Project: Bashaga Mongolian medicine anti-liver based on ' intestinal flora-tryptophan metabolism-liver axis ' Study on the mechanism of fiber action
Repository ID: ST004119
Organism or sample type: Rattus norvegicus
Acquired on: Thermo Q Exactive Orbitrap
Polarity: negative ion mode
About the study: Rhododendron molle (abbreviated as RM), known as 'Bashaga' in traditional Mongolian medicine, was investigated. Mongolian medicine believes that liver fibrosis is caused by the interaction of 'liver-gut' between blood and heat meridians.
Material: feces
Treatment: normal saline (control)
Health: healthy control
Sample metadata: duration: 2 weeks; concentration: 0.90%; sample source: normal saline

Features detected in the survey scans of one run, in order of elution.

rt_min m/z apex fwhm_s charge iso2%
1.37 302.055 8.8e4 12 - -
1.37 248.077 8.5e4 19 - -
1.37 221.023 7.3e4 10 - -
1.37 291.952 7.0e4 8 - -
1.40 180.980 3.7e5 10 - -
1.40 233.078 3.6e5 12 - -
1.40 132.867 2.8e5 19 - -
1.40 160.061 2.4e5 17 - -
1.40 118.926 2.1e5 73 - -
1.40 229.002 1.8e5 8 - -
1.40 134.864 1.7e5 25 - -
1.40 260.089 1.5e5 15 - -
1.40 212.023 1.5e5 14 - -
1.40 305.136 1.5e5 19 - -
1.40 264.072 1.3e5 10 - -
1.40 190.071 1.1e5 19 - -
1.40 583.128 9.6e4 8 - -
1.44 719.201 4.5e5 6 - -
1.44 650.215 3.7e5 8 - -
1.44 455.102 3.2e5 8 - -
1.44 772.113 2.8e5 6 - -
1.44 467.970 2.8e5 13 - -
1.44 415.109 2.7e5 13 - -
1.44 425.071 2.5e5 8 - -
1.44 544.073 2.3e5 10 - -
1.44 115.039 2.1e5 15 - -
1.44 222.007 1.9e5 10 - -
1.44 355.088 1.8e5 19 - -
1.44 721.201 1.7e5 13 - -
1.44 309.083 1.7e5 10 - -
1.44 112.984 1.3e5 15 - -
1.44 323.146 1.2e5 10 - -
1.44 570.053 1.1e5 10 - -
1.44 133.049 5.3e4 13 - -
1.47 220.082 4.5e5 17 - -
1.47 266.088 4.4e5 15 - -
1.47 501.194 2.8e5 8 - -
1.47 339.093 2.4e5 8 - -
1.47 188.997 2.2e5 8 - -
1.47 125.023 1.9e5 13 - -
1.47 471.076 1.4e5 10 - -
1.47 142.050 1.2e5 15 - -
1.47 110.974 1.0e5 12 - -
1.47 409.097 1.0e5 10 - -
1.47 206.996 8.9e4 17 - -
1.47 482.021 8.2e4 10 - -
1.51 489.146 4.8e5 9 - -
1.51 301.104 4.7e5 13 - -
1.51 237.066 4.3e5 9 - -
1.51 181.017 3.9e5 8 - -
1.51 589.162 3.8e5 9 1 -
1.51 646.068 3.8e5 11 - -
1.51 267.072 3.7e5 15 - -
1.51 483.100 3.7e5 9 1 -
1.51 327.093 3.6e5 15 - -
1.51 335.092 3.6e5 9 - -
1.51 473.151 3.6e5 9 - -
1.51 247.093 3.5e5 9 - -
1.51 741.230 3.5e5 6 - -
1.51 459.136 3.4e5 9 - -
1.51 827.267 3.3e5 9 1 -
1.51 114.933 3.3e5 122 - -
1.51 223.082 3.2e5 9 - -
1.51 323.099 3.0e5 15 - -
1.51 169.017 3.0e5 15 - -
1.51 220.039 2.9e5 9 - -
1.51 462.092 2.8e5 13 - -
1.51 253.002 2.7e5 8 - -
1.51 563.182 2.6e5 6 - -
1.51 203.067 2.6e5 21 - -
1.51 155.045 2.5e5 9 - -
1.51 159.076 2.4e5 13 - -
1.51 701.191 2.3e5 15 - -
1.51 679.194 2.3e5 6 - -
1.51 225.099 2.2e5 9 - -
1.51 319.115 2.2e5 23 - -
1.51 285.022 2.2e5 9 - -
1.51 603.086 2.1e5 9 - -
1.51 159.029 2.1e5 11 - -
1.51 224.023 2.1e5 8 - -
1.51 457.120 2.1e5 15 - -
1.51 284.045 2.0e5 15 - -
1.51 267.018 2.0e5 6 - -
1.51 706.126 2.0e5 10 - -
1.51 428.141 1.9e5 11 - -
1.51 211.028 1.9e5 13 - -
1.51 251.077 1.9e5 17 - -
1.51 167.001 1.8e5 10 - -
1.51 577.163 1.8e5 9 - -
1.51 265.057 1.7e5 17 - -
1.51 343.995 1.7e5 6 - -
1.51 783.150 1.7e5 11 1 -
1.51 647.203 1.6e5 9 - -
1.51 369.105 1.6e5 11 - -
1.51 236.077 1.6e5 17 - -
1.51 325.078 1.5e5 13 - -
1.51 594.160 1.5e5 8 - -
1.51 462.173 1.4e5 9 - -
1.51 482.037 1.4e5 13 - -
1.51 193.017 1.3e5 9 - -
